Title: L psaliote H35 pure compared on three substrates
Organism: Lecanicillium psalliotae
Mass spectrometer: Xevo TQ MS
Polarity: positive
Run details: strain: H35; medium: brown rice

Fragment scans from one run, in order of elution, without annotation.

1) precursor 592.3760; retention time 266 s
154.0872 191
166.0474 197
180.0642 230
277.1476 209
285.0743 216
300.1750 208
312.1176 218
325.0866 269
328.1218 282
332.0742 312
334.1126 415
361.0719 214
392.1147 999
396.1428 227
420.1075 890
438.1575 754
439.1476 210
481.0798 568
560.1688 262
575.3000 262
576.1354 324
577.1881 745

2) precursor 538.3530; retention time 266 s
243.0970 113
338.2331 210
339.0914 116
347.0912 124
359.1658 130
398.1169 109
410.1188 448
411.3144 200
427.1479 999
428.1491 188
428.2181 123
453.3355 124
462.1577 109
462.2540 112
477.2374 111
495.3779 306
498.2009 175
498.2196 109
519.2481 146
521.2850 138
523.1954 308
523.3705 159

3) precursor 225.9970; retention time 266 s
141.0694 273
155.0642 395
171.0457 677
172.1059 261
173.1073 999
182.0739 237
183.1146 308
185.0552 590
185.0853 223
187.0437 313
188.0670 307
193.0203 468
193.1898 384
196.0854 278
197.0992 249
199.1180 478
200.0700 278
201.0853 284
201.1351 264
208.0600 264
209.0686 209
211.0324 240

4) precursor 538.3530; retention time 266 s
198.0945 84
338.2267 75
339.0909 66
343.2299 81
384.1404 145
384.1629 71
398.1273 72
404.1082 61
410.1043 147
410.1253 248
411.1179 97
411.1667 67
411.3251 119
417.0584 65
427.1490 999
428.1483 172
428.2230 83
480.2039 60
495.3767 149
498.2051 129
523.2037 191
538.3596 163

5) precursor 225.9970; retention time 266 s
92.1286 111
115.0581 113
141.0681 205
173.1057 999
173.1253 211
183.0769 125
184.0741 169
186.0554 189
187.0945 121
188.0648 240
193.0201 193
195.9973 131
197.1228 134
198.0914 127
199.0802 288
199.1252 104
201.0538 204
201.0825 145
208.0042 260
208.0236 124
209.1289 131
211.0459 100

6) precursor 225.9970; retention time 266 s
136.0234 356
145.0752 438
155.0874 247
158.1807 241
171.0430 323
171.0837 248
173.1053 999
183.0489 616
183.1136 339
185.0824 253
186.0466 353
187.0836 301
188.0612 677
199.0737 415
201.0515 357
208.0914 278
209.0888 357
210.0973 396
211.0417 482
211.0743 445
212.0860 285
224.0668 238

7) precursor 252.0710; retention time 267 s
135.0315 15
136.0390 20
162.0914 19
180.0662 11
190.0850 15
234.1130 999
235.1161 144
236.1175 14

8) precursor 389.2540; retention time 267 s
174.1154 548
175.1177 57
231.1851 66
233.2001 133
244.1934 414
245.2009 999
246.2041 173
300.1836 85
318.1936 304
319.1971 71
329.2587 204
371.2685 85
374.2555 78

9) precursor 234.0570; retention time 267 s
166.0826 341
175.0378 557
177.0823 438
180.0705 383
190.0828 626
190.0979 475
196.0688 443
204.0908 413
205.0725 621
205.0957 403
206.1185 492
207.0689 794
207.1190 468
215.0408 392
216.0983 438
217.0494 999
218.1101 589
219.0289 421
219.0822 799
219.1128 681
220.0354 908
221.0268 398

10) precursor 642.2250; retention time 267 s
154.0857 183
323.0902 104
325.0700 185
339.0824 102
349.0718 202
351.0854 205
365.0647 118
367.0842 278
368.0862 89
377.0665 999
378.0687 316
381.0991 173
391.0817 233
393.0551 86
409.0909 204
423.1098 219
425.0853 204
453.0754 136
471.0923 503
472.0912 105
485.1046 92
511.0806 128

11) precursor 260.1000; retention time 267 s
135.0407 119
154.0868 170
173.1052 296
175.0743 156
179.0688 196
180.0648 462
189.0911 155
190.1110 305
199.0753 107
203.0681 111
207.0640 135
214.0900 128
232.1152 119
235.0585 256
241.0476 144
241.0883 235
243.0321 316
244.0648 158
245.1654 999
246.1107 164
246.1632 133
248.0360 146

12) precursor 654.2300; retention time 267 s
154.0867 129
325.0718 129
453.0826 189
457.1121 498
458.1117 133
464.0988 274
467.0939 294
485.1063 548
497.1072 995
498.1096 307
525.1025 129
543.1158 999
544.1137 165
548.1902 200
566.2004 227
567.1825 255
578.1558 179
610.1910 636
611.1949 140
622.1546 925
623.1624 324
654.2328 182

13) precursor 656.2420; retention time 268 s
367.0773 114
393.0570 97
427.1075 92
453.0766 196
457.1137 505
458.1143 109
459.1327 100
467.0962 186
485.1061 530
486.1258 92
497.1079 999
498.1125 254
525.1057 141
543.1149 954
544.1153 210
548.1926 123
566.2012 199
567.1899 286
610.1937 524
611.1979 166
623.1573 134
638.1904 131

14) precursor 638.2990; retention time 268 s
154.0862 355
180.0692 173
262.1074 578
288.1202 189
298.1978 382
315.1189 169
331.2353 611
340.2113 161
367.0804 180
377.0632 183
471.0917 252
485.1103 205
509.0521 999
510.0548 450
527.0734 203
540.2833 194
540.3129 568
541.3043 229
608.1240 197
621.3409 518
622.1436 166
622.3428 528

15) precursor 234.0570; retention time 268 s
133.0665 214
165.0227 330
166.0509 317
178.0452 183
192.0680 171
192.0852 186
193.0168 999
194.0226 156
205.0633 152
209.0894 193
215.0341 184
215.0712 158
217.0488 357
217.1013 248
218.0800 290
219.0152 153
219.0276 357
219.0772 163
220.0341 285
220.1191 236

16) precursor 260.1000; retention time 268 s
180.0623 999
189.0645 371
217.0638 457
217.0811 589
231.0671 427
231.1155 610
232.1199 352
232.1345 484
233.0396 387
235.0562 727
235.0722 378
241.0555 451
243.0325 346
243.0522 333
243.0717 349
244.0611 560
244.1257 338
245.0452 565
245.1306 463
245.1639 640
246.1059 757

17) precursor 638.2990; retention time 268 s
180.0638 56
262.1073 149
288.1191 42
298.1982 106
331.2358 166
340.2136 49
367.0730 49
371.0733 40
425.0873 39
453.0773 46
485.1163 44
491.0388 42
509.0535 999
510.0557 165
523.2838 81
527.0580 64
540.3055 116
608.1190 289
609.1279 56
621.1552 49
621.3377 122
622.3412 80

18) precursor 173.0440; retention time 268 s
117.0594 129
118.0575 52
127.0384 59
128.0508 57
129.0711 78
131.0476 97
131.0690 122
132.0823 69
144.0786 86
145.0587 82
145.0721 67
145.0940 287
146.0578 64
146.0782 120
147.0446 54
147.0836 62
156.0451 54
157.0755 807
158.0808 139
159.0907 999
160.0954 267
171.0926 327

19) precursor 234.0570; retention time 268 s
138.0851 227
147.0925 211
165.0746 278
172.0392 246
179.0847 191
181.0593 169
192.0484 173
193.0176 929
204.0844 240
205.0280 197
209.1111 248
215.0749 171
216.0642 999
217.0475 243
217.0636 342
218.0434 177
218.1065 539
219.0271 439
219.0850 280
220.0337 254
222.0798 225
234.0535 269

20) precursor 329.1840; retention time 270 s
199.1235 71
213.1367 87
227.1533 294
232.0963 388
241.1690 127
242.1775 736
243.1803 60
244.1874 65
249.1237 357
258.1335 269
271.2187 218
273.1584 999
274.1614 133
285.1564 88
287.0705 68
301.0872 121
301.1057 90
301.1519 71
302.0995 81
310.0805 72
314.1985 854
315.2027 197

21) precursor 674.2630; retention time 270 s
191.0737 130
309.0771 126
321.0708 117
325.0716 120
341.1171 122
381.0709 146
383.0912 127
391.0914 144
403.0999 126
406.0822 123
409.1052 155
449.0945 165
453.0810 268
459.1378 186
466.1034 129
485.1098 999
486.1113 254
525.0946 178
561.2060 289
656.2368 121
657.1919 271
658.2103 133

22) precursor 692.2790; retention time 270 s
140.0751 141
154.0864 180
407.0693 185
409.1131 142
433.0549 152
449.0761 135
450.0903 148
453.0816 394
459.1300 152
461.1134 184
466.1102 300
477.1399 166
485.1037 999
486.1073 452
498.1337 132
510.0997 295
519.1400 150
542.1279 135
543.1209 382
560.1469 211
579.1530 170
594.3579 154

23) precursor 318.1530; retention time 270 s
156.9940 248
172.0456 264
190.0054 210
219.0991 342
229.0590 262
243.1593 455
245.0683 203
260.0469 199
274.1655 304
276.1928 796
277.1161 236
288.1640 417
291.1424 334
293.1551 256
294.0769 241
300.1217 198
301.0333 224
302.1216 310
302.1631 211
303.1733 999

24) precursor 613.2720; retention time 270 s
135.0416 493
140.0728 343
154.0853 695
175.0784 348
246.1138 368
274.1076 451
317.0970 463
354.1356 350
359.0785 541
383.0828 357
396.1429 509
397.0670 346
400.2542 345
424.1397 543
429.0775 508
438.1447 357
455.0709 400
455.1454 358
456.0726 583
499.0879 999
500.0854 472
566.1466 334

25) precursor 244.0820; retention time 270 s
131.0503 305
136.0784 382
159.0889 359
161.0628 408
172.0892 463
173.0623 463
174.1173 684
190.0630 359
199.0363 434
201.0529 293
216.0958 454
217.1109 375
218.1188 384
220.1310 310
225.0553 382
227.0670 454
228.1034 368
229.1085 999
229.1751 504
230.1050 341
232.0939 506
233.0995 395

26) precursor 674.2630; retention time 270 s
140.0726 186
154.0917 295
166.0496 170
180.0657 325
219.1073 205
262.1077 220
320.0982 165
351.0833 213
409.1065 177
423.0834 179
453.0828 312
485.1105 999
525.0952 183
525.1152 194
543.1251 216
545.2861 179
561.2062 289
622.1730 340
625.1796 180
655.2041 185
656.1740 280
656.2288 259

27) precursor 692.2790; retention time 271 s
135.0408 686
180.0675 868
221.0627 482
248.0896 575
274.1048 511
339.0779 464
388.1985 646
398.1243 554
410.1852 444
454.1324 439
485.1014 999
485.1199 828
498.1371 453
499.1523 570
504.1316 882
542.1285 440
543.1183 550
565.1344 472
578.1455 534
597.1718 701
633.2098 483
674.2207 723

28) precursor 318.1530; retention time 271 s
179.0228 457
259.0288 434
264.1234 595
272.0745 472
275.1761 490
276.0728 505
286.1212 428
290.0761 434
291.1414 439
293.0840 836
299.0872 492
299.1123 586
299.1660 536
300.1704 461
301.1141 517
301.1417 450
303.0782 679
303.1682 832
304.1139 999

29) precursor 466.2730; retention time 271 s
107.0841 66
124.0399 196
139.1124 172
193.1229 120
229.0044 67
243.0655 77
257.0734 80
296.2530 108
313.1017 64
319.1981 63
352.0943 89
374.0377 72
424.1906 91
448.1307 69
449.0831 142
450.1072 123
450.1860 76
450.2383 72
451.0521 71
451.2460 129
452.1635 109
466.2791 999

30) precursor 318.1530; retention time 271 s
219.0792 393
249.1192 530
260.0548 517
261.0732 398
261.1719 729
275.1364 529
276.0793 461
281.0350 463
291.0644 405
293.0757 601
294.0802 385
299.0864 394
300.1237 479
300.1575 588
301.0363 442
302.1356 741
303.0611 512
304.1199 999
304.1501 434

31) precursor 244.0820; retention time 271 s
108.0840 141
136.0753 244
137.0800 82
166.0487 81
173.0941 111
190.0871 82
202.0835 99
203.1049 78
215.1105 81
217.0986 110
218.0574 78
219.0591 77
225.0581 92
227.0339 134
227.0708 176
227.1102 102
229.0499 221
229.1106 999
229.1689 92
230.0676 107
230.1116 226
231.1134 107

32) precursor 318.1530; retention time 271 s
139.0343 340
193.0909 338
231.0582 252
244.1523 298
249.0877 271
261.1188 297
264.1186 305
275.1335 261
279.0627 327
293.0818 999
294.0776 378
299.0528 305
299.1289 408
299.1652 406
301.0604 300
303.0606 293
303.1375 383
304.0943 411
304.1207 331

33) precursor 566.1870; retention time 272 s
154.0871 85
172.0972 49
295.0615 30
296.0684 37
297.0767 64
309.0775 57
323.0565 68
323.0934 35
324.0634 142
325.0683 79
338.0757 45
339.0863 90
349.0706 45
351.0866 36
366.0740 42
367.0818 999
368.0845 220
369.0896 45
395.0766 215
396.0809 54
435.0699 37
520.1598 42

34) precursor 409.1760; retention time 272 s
84.0787 55
84.0857 29
86.0967 80
111.0566 38
139.0382 27
154.0503 37
167.0344 154
182.0455 109
232.1006 34
250.1080 999
251.1112 130
252.1193 32
275.1295 32
296.1129 558
297.0813 34
297.1150 61
363.1906 321
364.1960 39
366.1279 32
367.0839 29
391.0441 140
392.0873 30

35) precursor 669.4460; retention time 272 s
109.0652 893
110.0672 136
135.0435 150
166.0510 485
274.1077 999
275.1112 189
278.2451 75
296.2591 245
297.2545 80
314.2680 216
342.2618 246
345.2525 320
360.2714 204
361.2806 100
411.1947 85
421.0971 92
572.3364 132
590.1194 125
633.3772 75
651.3800 134
652.3990 126
654.3883 135

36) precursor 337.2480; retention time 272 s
234.1138 70
235.1157 178
241.0858 63
252.1406 73
255.0705 63
265.0839 65
267.0639 119
269.0805 161
279.0667 114
281.0870 75
282.0861 121
293.0814 130
295.0613 470
296.0674 208
296.1777 55
297.0765 474
298.0822 277
309.0790 150
310.0832 999
311.0883 262
323.0577 71
325.0706 187

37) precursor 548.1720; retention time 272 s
154.0863 225
297.0780 120
309.0766 295
311.0917 97
321.0754 140
323.0899 243
324.0600 90
339.0846 174
341.1007 171
349.0711 132
351.0868 232
367.0832 365
368.0829 97
379.0831 130
395.0743 92
435.0719 999
436.0753 280
437.0841 109
449.0883 173
487.1422 119
502.1516 251
503.1349 151

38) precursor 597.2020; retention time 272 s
109.0652 352
154.0875 580
219.1059 427
248.0975 474
291.1186 463
296.0497 374
324.1005 371
327.0868 361
367.1106 480
393.0943 361
395.0772 435
396.1054 438
425.1009 346
480.0927 999
532.1639 360
533.3370 399
563.2677 457
564.1900 383
565.1906 495
580.3328 993
581.3327 535
582.2122 399

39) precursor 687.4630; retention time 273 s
86.0966 120
109.0646 718
135.0468 344
166.0484 270
248.0867 173
274.1065 999
275.1098 129
276.1101 112
295.1279 201
296.2547 334
314.2640 224
314.2816 134
342.2639 280
357.1771 535
360.2724 449
420.1125 168
487.1452 127
573.0674 136
642.2158 124
651.3872 136
669.2120 133
670.4113 121

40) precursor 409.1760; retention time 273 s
111.0543 379
167.0354 171
206.0718 105
243.0397 106
250.1072 999
251.1117 178
263.0622 116
291.1441 127
293.1433 134
296.1150 906
297.0748 106
307.0536 136
339.0800 152
363.1933 332
364.1920 105
372.2390 119
381.1053 146
381.1590 134
390.2547 227
391.0471 468
392.0480 206
393.1142 109

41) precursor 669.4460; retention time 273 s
109.0647 549
140.0703 158
166.0480 435
248.0884 232
274.1044 999
274.1189 210
296.2579 246
314.2694 228
331.2375 155
342.2609 305
345.2550 226
360.2743 429
361.2794 153
422.0771 293
453.1473 175
479.1323 367
554.1652 310
555.1633 152
588.1689 160
650.2187 255
651.2281 225
652.2119 262

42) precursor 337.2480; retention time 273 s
175.0696 183
213.0518 170
234.1100 342
235.1043 211
235.1170 705
251.1431 177
252.1432 708
253.1425 214
282.0838 184
293.0823 196
295.0594 424
296.0693 274
297.0747 999
298.0803 349
309.0749 499
310.0807 844
311.0874 480
319.1734 211
320.2133 169
321.0784 506
323.0918 245
325.0691 182

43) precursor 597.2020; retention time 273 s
135.0453 278
154.0855 338
180.0672 506
311.0889 413
331.1076 314
351.0873 340
351.1259 241
353.0848 249
379.0860 321
381.0846 323
419.1699 314
424.1407 282
426.0844 231
426.1198 248
451.0650 225
467.2527 682
480.1018 321
533.3359 276
564.1881 268
579.1682 243
580.3386 999
581.3349 233

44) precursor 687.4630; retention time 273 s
109.0652 538
135.0447 658
140.0707 406
166.0523 297
248.0917 662
274.1071 990
288.1275 234
292.1191 303
296.2569 446
314.2692 299
342.2624 772
357.1778 277
360.2759 999
372.3277 244
384.1118 231
400.1166 321
518.1569 295
651.3891 259
669.2850 282
669.3940 744
670.1915 456
671.2391 223

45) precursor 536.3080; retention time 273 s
70.0655 567
167.0333 493
183.1488 921
236.0920 999
307.0936 316
323.0912 317
340.0890 323
347.0961 270
349.0755 263
367.0898 318
368.1771 347
370.2731 699
374.2028 269
380.2939 351
418.0597 389
423.0626 350
432.1181 299
459.0775 311
508.1705 265
508.2362 471
508.2952 352
520.1533 605

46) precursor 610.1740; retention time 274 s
231.0501 132
313.0531 99
329.0905 117
341.0470 195
357.0770 387
367.0708 103
379.0776 84
381.0775 151
385.0792 88
399.0872 83
411.0572 290
425.0712 155
427.0845 477
429.0837 88
439.0497 195
454.0705 999
455.0739 290
456.1644 90
485.0943 83
574.1276 91
592.1280 164
593.1264 141

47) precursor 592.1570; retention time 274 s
140.0701 263
154.0856 214
180.0640 174
231.0490 239
311.0558 170
314.1352 203
329.0869 523
341.0504 537
351.0859 196
357.0757 392
379.0638 345
381.0760 551
383.0565 239
397.0430 208
399.0840 175
409.0815 188
411.0554 249
439.0486 348
454.0722 999
480.0973 185
481.0673 172
592.1597 475

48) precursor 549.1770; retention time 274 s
135.0438 117
154.0861 260
180.0645 140
262.1054 123
309.0757 384
311.0932 131
323.0867 128
339.0849 139
340.0904 107
349.0708 118
351.0811 276
352.0919 181
367.0767 332
377.0636 140
379.0827 194
435.0706 999
436.0627 214
436.0798 394
437.0804 199
502.1523 131
503.1513 117
530.1406 159

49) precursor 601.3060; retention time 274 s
172.0986 463
209.0965 433
262.1142 308
271.0220 553
284.1398 363
353.0681 291
366.0959 307
385.0998 372
389.1431 294
398.1555 505
448.1933 356
470.1698 463
484.1993 330
486.2209 334
487.2086 672
488.1939 395
489.1973 345
511.2476 999
568.1749 357
571.1988 378
583.2498 381
585.3186 359

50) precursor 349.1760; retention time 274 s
267.0655 334
269.0806 172
293.0794 271
295.0956 191
307.0572 135
309.0606 168
319.2016 999
319.2163 277
320.2010 165
321.0742 365
322.0892 153
323.0545 138
323.0879 287
323.1028 161
324.0975 152
325.0739 134
331.2021 480
332.1945 150
333.0805 218
333.1795 144
334.1091 197
349.1761 233

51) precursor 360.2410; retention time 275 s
104.0338 36
113.0966 47
241.2151 82
254.2481 42
266.2479 290
267.2507 64
278.2477 584
279.2501 196
280.2611 112
281.2642 37
282.0804 107
284.2572 71
296.2578 999
297.2606 214
306.2429 59
307.2259 40
314.2686 431
315.2724 92
324.2516 246
325.2536 53
342.2638 645
343.2660 211

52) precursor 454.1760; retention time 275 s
95.0483 402
109.0628 604
135.0436 474
137.0612 778
180.0666 664
205.0493 514
219.1031 843
221.1159 432
246.1223 413
275.1297 775
285.1169 423
289.1454 450
300.1227 999
301.1007 728
324.1007 481
368.0769 423
437.0838 446
437.2711 580
439.0566 611
439.2919 409
440.0992 553
454.1825 621

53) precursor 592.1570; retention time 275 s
77.0451 331
140.0685 327
180.0638 569
231.0439 330
325.0695 383
327.0850 820
329.0992 810
355.0839 377
379.0873 401
397.0821 336
407.0763 391
422.1418 361
425.0729 350
428.2097 404
442.1773 427
453.0885 450
454.0611 379
463.0597 359
481.0735 999
488.1921 327
575.2864 460
576.2914 335

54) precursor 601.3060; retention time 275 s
109.0628 494
140.0683 576
172.0973 999
269.0832 484
271.0238 640
295.0966 524
298.1070 524
300.1161 490
323.0920 621
325.1051 550
351.0707 719
351.0910 714
379.0760 617
384.1086 593
411.0977 452
425.1666 513
484.2037 884
486.2131 592
488.1949 454
489.1698 454
515.1862 467
570.1920 555

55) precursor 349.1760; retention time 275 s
239.1055 244
249.0917 121
267.0659 508
267.1073 216
268.0679 179
279.0620 126
281.0713 143
293.0806 247
295.0550 131
295.0963 398
305.0724 157
307.0606 263
307.0960 185
309.0742 465
321.0754 746
322.0782 218
323.0559 143
323.0901 999
324.0970 233
330.2158 118
333.0786 258
349.1801 254

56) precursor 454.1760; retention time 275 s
135.0441 630
219.1002 772
234.0840 412
255.0761 413
257.1100 444
259.0926 470
286.1147 503
300.1235 743
311.0629 428
323.0965 623
338.1082 450
339.0522 466
351.0822 751
389.0562 450
394.1382 465
409.0986 553
411.0459 492
419.2526 559
427.0839 999
435.0777 501
436.0724 587
437.0795 608

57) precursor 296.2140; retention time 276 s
91.0556 24
113.0968 28
133.1009 34
260.2374 35
266.2501 23
268.2633 167
269.0793 26
269.2650 32
278.2477 999
279.2514 218
280.2610 146
285.1607 62

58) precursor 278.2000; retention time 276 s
150.1274 653
201.0447 708
260.2364 999
262.1076 767

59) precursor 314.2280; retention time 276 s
113.0984 70
152.0694 50
208.1312 47
208.1694 79
226.1418 92
266.2475 214
267.2484 60
268.2650 342
269.2687 89
278.1756 74
278.2464 501
279.2294 84
279.2524 71
284.2571 480
285.2581 86
296.1834 429
296.2579 999
297.0761 73
297.1894 117
297.2592 213
297.2751 68
314.2317 114

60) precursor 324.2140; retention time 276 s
171.0426 66
239.0692 81
267.0988 90
268.0702 214
269.0752 108
278.2466 999
279.2512 177
280.2621 959
281.0485 78
281.0831 90
281.2618 93
295.0935 79
296.0663 566
296.0970 72
296.2572 79
297.0762 290
297.1148 85
299.0600 72
306.2415 509
307.2411 78
309.0753 621
310.0763 137

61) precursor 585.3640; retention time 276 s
81.0708 25
84.0821 41
99.0443 22
102.0911 54
115.0405 43
123.1165 85
159.0651 268
202.1010 30
202.1118 42
216.1232 999
217.1259 94
242.1398 57
324.2204 35
325.2162 18
353.0969 17
367.0769 35
370.1302 16
371.2180 283
372.2186 53
395.0738 19
475.1635 20
538.3298 27

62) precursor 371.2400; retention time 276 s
149.1056 30
159.0915 37
160.1010 22
161.1079 46
174.1151 440
175.1187 44
229.1703 47
230.1761 38
231.1856 128
244.1930 452
245.2005 999
246.2035 141
271.2166 83
272.2200 26
300.1833 248
301.1727 23
301.1869 36
302.1984 169
303.2028 32
356.2358 22
358.2612 72
359.2609 20

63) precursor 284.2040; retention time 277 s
109.0650 149
172.0981 175
173.1064 511
180.0637 157
232.0547 132
239.0757 214
239.1525 558
240.1552 131
241.1714 157
242.1168 159
245.1162 152
255.1031 169
257.0793 144
265.1609 309
266.2460 964
267.0644 999
267.0935 234
267.1495 527
269.0395 215
269.1545 494
269.1668 907
270.1639 218
